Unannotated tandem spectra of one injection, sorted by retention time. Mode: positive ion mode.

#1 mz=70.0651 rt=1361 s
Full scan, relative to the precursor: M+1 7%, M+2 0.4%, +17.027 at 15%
68.0495:14 70.0652:999

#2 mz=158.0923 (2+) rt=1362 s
57.9354:81 58.0657:72 70.0652:169 72.0808:46 75.9453:39 93.9559:59 98.9753:91 112.0869:204 116.0705:65 116.9719:999 131.9953:97 134.9586:108 134.9964:47 141.1467:123 152.9692:368 158.0919:638 170.9797:49 175.9852:43

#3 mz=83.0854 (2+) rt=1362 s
53.0025:30 53.0389:32 55.0545:999 83.0855:81

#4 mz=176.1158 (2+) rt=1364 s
60.0558:973 61.0529:173 61.0592:196 70.0652:813 71.0685:999 72.0807:52 73.0841:55 113.0902:94 116.0706:347 116.9719:91 117.0739:971 130.0975:103 131.0946:62 131.1008:340 158.1117:53 159.0893:40 159.0955:306 176.1157:183

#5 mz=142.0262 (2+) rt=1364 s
55.0545:366 57.0701:999 59.0605:36 60.0446:332 70.0650:35 72.0808:39 83.0854:172 96.0890:39 97.0646:43 100.0867:49 101.0084:62 101.0960:104 116.9717:55 118.9672:275 119.0189:510 137.0295:173 142.0263:149 160.0455:110

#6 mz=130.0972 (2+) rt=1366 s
60.0558:51 70.0652:368 71.0492:89 84.0807:999 112.0869:73 130.0973:124

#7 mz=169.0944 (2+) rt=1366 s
67.0543:70 79.0542:69 81.0699:411 83.0856:41 85.0284:137 95.0855:165 109.0649:540 109.1010:52 111.0441:51 123.0804:248 123.1169:78 128.9536:35 145.9668:35 151.0753:75 151.1118:59 152.0683:42 169.0947:999 187.0372:42

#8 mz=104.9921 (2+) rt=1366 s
51.9276:113 54.6441:110 58.1417:124 59.0494:154 61.0287:180 74.6411:140 79.0543:138 79.4218:128 80.4903:127 82.4604:136 87.0440:999 88.0214:182 91.2552:148 95.0491:342 100.4812:138 113.7935:124 120.6343:148 121.4106:146

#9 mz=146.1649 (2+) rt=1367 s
58.0654:49 72.0808:999 75.0917:100 84.0807:37 86.0600:39 87.0441:46 112.1120:253 129.1386:170 146.1652:184

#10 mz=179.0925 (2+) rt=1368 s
59.0493:407 81.0699:99 84.0807:104 91.6232:181 95.0604:89 95.0856:153 109.1013:87 119.0854:494 121.0647:166 121.1009:96 133.0644:104 133.1013:172 137.0685:278 137.0821:999 161.0963:528 161.1322:129 164.0403:113 179.0909:300

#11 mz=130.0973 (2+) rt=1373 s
60.0558:95 70.0652:615 71.0492:160 84.0807:999 86.0059:28 88.0757:37 89.0596:68 112.0869:118 130.0974:230

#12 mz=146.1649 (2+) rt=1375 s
58.0654:48 72.0808:999 75.0917:81 84.0807:38 86.0600:20 87.0440:25 112.1120:261 129.1386:181 146.1651:190

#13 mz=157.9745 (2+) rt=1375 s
57.9350:70 58.0654:44 70.0652:73 72.0807:48 75.9453:37 93.9559:66 98.9611:35 98.9753:89 112.0869:81 116.0706:27 116.9719:999 131.9953:79 134.9586:92 134.9964:41 141.1466:72 152.9692:369 170.9797:53 175.9852:42

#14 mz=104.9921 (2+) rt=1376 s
59.0494:163 59.9115:112 60.0446:139 61.0285:224 63.3094:113 63.5685:118 64.7605:105 64.8850:105 66.2938:115 68.2771:106 79.0542:140 79.4238:121 81.5655:141 87.0441:999 88.4295:110 95.0491:730 111.6880:136 118.7111:115

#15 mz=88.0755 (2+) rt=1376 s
53.0389:15 56.0497:14 60.0446:20 70.0652:359 71.0492:28 71.0685:14 72.9980:44 88.0756:999

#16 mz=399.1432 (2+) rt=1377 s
56.0498:124 61.0109:53 69.0336:34 74.0237:40 74.0600:68 84.0444:26 97.0284:815 102.0549:501 136.0618:999 145.0317:50 163.0422:25 250.0931:826 298.0958:32

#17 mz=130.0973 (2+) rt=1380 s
60.0559:57 70.0652:469 71.0492:103 84.0808:999 86.0059:20 88.0756:25 89.0597:49 112.0869:97 130.0974:147

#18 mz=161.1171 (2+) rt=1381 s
57.0701:76 68.0496:252 72.0808:999 79.0291:395 84.0808:320 87.0441:843 93.0447:174 105.0699:69 118.9673:58 119.0856:167 119.9676:214 119.9713:58 120.0557:426 130.0861:45 133.0649:264 133.1010:72 144.1020:247 173.3772:41

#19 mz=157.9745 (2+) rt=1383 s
57.9350:62 58.0654:36 70.0652:45 72.0808:40 75.9453:44 93.9559:57 98.9612:35 98.9753:89 112.0869:36 116.9719:999 131.9954:94 134.9586:102 134.9964:36 141.1467:58 152.9692:423 170.9798:48 175.9852:42

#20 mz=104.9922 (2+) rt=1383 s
50.3112:99 55.5533:105 56.1416:100 56.7768:92 59.3604:94 61.0285:218 63.7614:93 77.0386:106 77.4776:102 79.0542:170 79.5257:100 81.3175:94 87.0440:999 90.3414:102 91.6567:98 95.0491:619 95.9128:128 121.4842:120

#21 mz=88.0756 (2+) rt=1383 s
53.0389:12 60.0447:21 70.0652:347 71.0492:18 71.0685:19 72.9981:31 88.0757:999

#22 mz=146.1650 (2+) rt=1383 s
58.0654:57 72.0808:999 75.0917:89 84.0808:34 112.1121:243 129.1386:190 146.1652:195

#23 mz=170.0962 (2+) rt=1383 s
59.0606:11 68.0495:15 70.0652:24 72.0808:11 92.0494:84 93.0573:97 109.0761:20 111.0916:156 124.0870:75 152.0705:5 170.0964:999

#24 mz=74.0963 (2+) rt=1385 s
56.0498:25 57.0338:19 74.0964:999

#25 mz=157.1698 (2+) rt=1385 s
55.0545:27 58.0654:568 68.9972:39 70.0652:47 72.0808:15 83.0855:24 84.0807:23 97.0648:27 97.1012:20 111.0077:120 111.0683:16 111.0745:52 113.1072:56 139.0026:67 139.0753:15 140.1434:725 157.1699:999

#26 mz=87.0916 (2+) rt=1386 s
53.0389:42 59.0494:78 59.0606:45 69.0335:35 70.0652:999 87.0916:774

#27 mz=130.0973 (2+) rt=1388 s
60.0559:58 70.0652:411 71.0492:97 84.0807:999 86.0059:36 88.0756:27 89.0597:52 112.0869:87 130.0974:153

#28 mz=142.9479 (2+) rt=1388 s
55.0546:277 57.0701:55 59.0606:54 67.0543:60 69.0699:71 72.0444:88 72.0808:83 83.0855:299 97.0649:158 97.0759:79 97.1013:289 109.1012:181 115.0866:232 119.0189:185 124.9376:999 125.0964:65 125.1075:259 142.9481:597

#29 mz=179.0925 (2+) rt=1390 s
59.0494:96 68.0495:29 81.0697:26 95.0604:188 109.1013:20 119.0855:77 120.0554:54 121.0646:62 133.1010:49 137.0822:999 161.0821:24 161.0959:94 164.0403:27 179.0927:141

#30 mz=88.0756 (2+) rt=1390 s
60.0446:25 70.0652:349 71.0491:28 71.0685:15 72.9980:34 88.0756:999

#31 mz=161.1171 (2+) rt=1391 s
57.0701:200 68.0495:231 72.0808:878 79.0290:308 84.0807:180 87.0440:999 93.0447:84 105.0698:184 118.9672:110 119.0856:219 119.9675:216 120.0555:240 125.2729:54 133.0647:410 133.1014:229 144.1017:319 152.5507:56 154.9652:49

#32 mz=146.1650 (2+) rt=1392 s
58.0654:47 72.0808:999 75.0917:83 84.0808:40 112.1120:243 129.1385:163 146.1651:163

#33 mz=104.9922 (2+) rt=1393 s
53.8099:103 54.1994:119 59.0494:191 61.0286:552 69.5951:109 72.2730:99 73.3705:112 79.0543:204 81.6527:151 87.0440:999 91.7227:138 95.0491:841

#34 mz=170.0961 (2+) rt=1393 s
70.0651:11 92.0494:79 93.0573:69 109.0760:5 111.0917:100 124.0870:53 153.0701:6 170.0964:999

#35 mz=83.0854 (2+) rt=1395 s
53.0025:35 53.0389:38 55.0546:999 56.0498:34 83.0855:79

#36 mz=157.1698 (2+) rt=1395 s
55.0545:25 58.0654:571 68.9972:71 69.0699:26 70.0652:46 83.0855:24 84.0807:32 97.0647:46 97.1013:19 111.0077:174 111.0746:77 111.0804:30 113.1073:104 139.0025:115 140.1434:809 157.1699:999

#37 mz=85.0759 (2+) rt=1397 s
55.6636:11 56.0497:28 57.0702:27 58.0654:148 61.1735:12 67.0543:75 67.5931:11 67.9943:13 68.0496:210 69.6714:11 73.6634:12 85.0760:999 91.6221:16 99.2765:13 101.6287:13

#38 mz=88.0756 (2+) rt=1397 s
53.0389:11 56.0498:10 60.0446:31 70.0652:398 71.0492:24 71.0685:17 72.9981:36 88.0757:999

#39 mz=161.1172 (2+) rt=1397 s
57.0701:85 72.0808:896 84.0807:277 87.0441:999 91.6223:59 95.0856:40 105.0699:88 118.9675:47 119.0191:40 119.0857:164 119.9677:185 119.9713:61 120.0554:48 133.0649:363 133.1013:147 144.1020:369 155.9649:55 170.9962:42

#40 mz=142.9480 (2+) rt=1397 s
55.0545:277 69.0699:137 72.0444:63 72.0808:59 83.0855:190 85.0648:69 87.0264:64 97.0648:137 97.1012:279 102.0914:63 115.0866:360 119.0189:205 120.0197:120 124.9375:999 125.0710:67 125.0962:74 125.1074:176 142.9481:560

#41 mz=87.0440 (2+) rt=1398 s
53.0389:32 59.0494:84 59.0606:54 69.0335:22 70.0652:999 87.0441:468

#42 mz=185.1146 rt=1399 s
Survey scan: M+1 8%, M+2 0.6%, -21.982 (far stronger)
55.0545:19 57.0701:8 69.0699:20 70.0650:7 83.0855:19 87.0997:20 91.0985:10 93.0699:11 95.0854:8 97.0647:9 107.0855:18 109.1010:10 121.1008:9 125.0959:18 129.0180:19 139.1119:12 178.0995:10 185.1148:999

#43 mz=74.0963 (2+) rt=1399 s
56.0498:28 57.0338:23 74.0964:999

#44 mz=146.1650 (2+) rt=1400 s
58.0654:58 72.0808:999 75.0917:85 84.0808:35 112.1120:260 129.1386:185 146.1651:190

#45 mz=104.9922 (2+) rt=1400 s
50.0677:91 56.7483:86 57.0365:95 59.6959:86 60.1982:96 61.0286:196 65.4617:102 69.7636:87 78.7869:90 79.0543:184 87.0441:999 87.1686:104 88.0758:125 95.0491:645 97.6598:91 98.1578:109 103.0544:101 121.4002:99

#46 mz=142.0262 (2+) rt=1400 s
55.0546:341 57.0702:928 59.0605:160 60.0447:415 83.0855:211 96.0888:81 98.0963:54 99.0553:78 101.0083:209 101.0711:55 116.9719:61 118.0347:66 118.9674:266 119.0189:999 124.0243:92 137.0297:280 142.0262:94 160.0452:267

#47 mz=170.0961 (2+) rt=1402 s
70.0651:14 91.6228:10 92.0494:70 93.0573:66 109.0760:9 111.0916:106 124.0870:55 170.0964:999

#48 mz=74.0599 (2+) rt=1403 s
56.0498:170 57.0338:139 74.0600:999

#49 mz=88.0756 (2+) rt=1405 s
53.0389:12 60.0446:26 70.0652:359 71.0491:22 71.0685:20 72.9981:38 88.0757:999

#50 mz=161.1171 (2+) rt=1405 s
57.0701:186 59.0494:49 68.0495:55 72.0808:548 79.0290:226 84.0807:216 87.0440:999 105.0699:95 118.9674:180 119.0189:59 119.0856:209 119.9673:290 119.9713:59 120.0556:273 133.0648:495 133.1011:192 144.1018:155 155.9646:79

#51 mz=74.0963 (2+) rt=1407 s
56.0498:39 57.0338:37 74.0964:999

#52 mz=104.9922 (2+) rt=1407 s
58.4405:77 59.0493:83 60.6413:71 61.0286:479 71.2962:88 75.6971:88 79.0543:125 79.4165:81 87.0440:999 88.0755:201 91.6215:94 95.0492:629 110.4616:88 110.5712:92

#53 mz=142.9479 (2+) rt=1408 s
55.0545:378 59.0494:149 69.0699:134 72.0444:92 72.0808:67 83.0855:298 97.0647:169 97.1011:308 101.0420:80 109.1012:168 115.0867:258 119.0190:214 120.0199:142 124.9375:999 125.0709:81 125.0959:85 125.1074:235 142.9480:575

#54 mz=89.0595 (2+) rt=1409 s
57.9509:22 58.0289:36 58.1381:23 59.8170:24 66.6606:21 71.0684:41 72.0443:134 73.1275:28 73.6406:24 75.1768:29 79.0367:29 79.7323:24 89.0597:999 91.6224:34 107.9745:27

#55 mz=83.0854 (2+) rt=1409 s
53.0026:34 53.0389:40 55.0545:999 56.0498:56 83.0855:88

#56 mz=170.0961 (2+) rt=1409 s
70.0651:13 92.0494:94 93.0573:79 111.0917:64 124.0869:42 170.0965:999

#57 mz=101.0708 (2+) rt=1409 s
53.0026:64 55.0546:270 56.0498:28 57.0702:999 59.0494:52 59.0606:290 60.0446:52 101.0709:58

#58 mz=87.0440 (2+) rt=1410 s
53.0389:35 59.0494:40 59.0607:56 70.0652:999 87.0441:350

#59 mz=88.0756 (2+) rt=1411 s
53.0390:9 56.0497:18 60.0447:30 70.0652:381 71.0492:22 71.0685:21 72.9981:35 88.0757:999

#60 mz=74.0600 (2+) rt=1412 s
56.0498:176 57.0338:143 74.0600:999

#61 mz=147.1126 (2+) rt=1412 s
69.0336:29 72.0808:42 73.0841:45 84.0808:999 130.0863:493 147.1126:143

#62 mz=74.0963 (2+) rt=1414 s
56.0498:48 57.0338:32 74.0964:999

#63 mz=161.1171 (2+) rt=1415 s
57.0702:152 72.0808:667 84.0808:156 87.0441:999 91.0542:50 105.0698:170 118.9674:168 119.0191:182 119.0856:232 119.9676:248 119.9712:57 120.0554:56 133.0647:580 133.1013:214 144.1017:136 154.9646:56 155.9645:85 175.7999:44

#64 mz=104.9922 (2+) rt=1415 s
57.0068:90 59.0494:111 61.0286:192 70.0652:98 73.6275:86 73.9584:85 78.9972:89 82.3162:86 87.0441:999 88.0757:187 92.9746:86 94.6917:89 95.0491:991 98.7250:98 103.0064:110 103.0541:186 106.6987:90 116.9676:83

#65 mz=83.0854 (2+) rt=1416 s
53.0026:32 53.0389:36 55.0545:999 56.0498:62 83.0855:73

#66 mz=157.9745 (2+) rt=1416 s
57.9351:71 72.0808:32 75.9453:53 93.9559:64 98.9611:33 98.9753:108 116.9719:999 131.9954:91 134.9586:101 134.9965:41 152.9692:393 170.9797:50 175.9854:45

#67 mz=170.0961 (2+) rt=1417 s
91.6208:5 92.0494:92 93.0572:77 109.0760:11 111.0917:85 124.0870:53 170.0964:999

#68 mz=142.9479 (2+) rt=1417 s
55.0546:419 59.0494:167 69.0699:175 72.0444:93 83.0491:162 83.0855:389 97.0648:213 97.0761:94 97.1012:472 109.1012:156 115.0865:337 119.0190:361 120.0196:150 124.9375:999 125.0708:85 125.0961:84 125.1074:182 142.9481:681

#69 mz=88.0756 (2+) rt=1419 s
53.0389:12 56.0497:10 60.0446:24 70.0652:351 71.0492:18 71.0685:33 72.9981:42 88.0756:999

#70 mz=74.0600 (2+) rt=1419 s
56.0498:165 57.0338:169 74.0600:999

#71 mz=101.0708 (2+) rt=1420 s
53.0025:59 55.0545:270 56.0498:44 57.0701:999 59.0494:55 59.0606:352 60.0446:57 101.0709:71

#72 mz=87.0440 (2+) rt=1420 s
53.0389:28 59.0494:64 59.0606:53 70.0652:999 87.0440:347

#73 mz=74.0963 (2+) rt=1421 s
56.0498:50 57.0338:37 74.0964:999

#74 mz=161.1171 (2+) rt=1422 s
57.0702:48 59.0494:51 59.0606:45 72.0807:564 84.0808:277 87.0440:999 105.0699:178 118.9674:157 119.0189:208 119.0855:231 119.9670:271 119.9708:168 133.0648:452 133.1011:144 137.0294:65 144.1022:150 154.9643:69 155.9649:73

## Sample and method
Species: Mus musculus
Instrument: Thermo Exactive Plus Orbitrap
Time: 9 h
Material: bone marrow-derived macrophages
Treatment: cystine starvation plus LPS
Genotype: wild type
Method: HILIC, positive mode
This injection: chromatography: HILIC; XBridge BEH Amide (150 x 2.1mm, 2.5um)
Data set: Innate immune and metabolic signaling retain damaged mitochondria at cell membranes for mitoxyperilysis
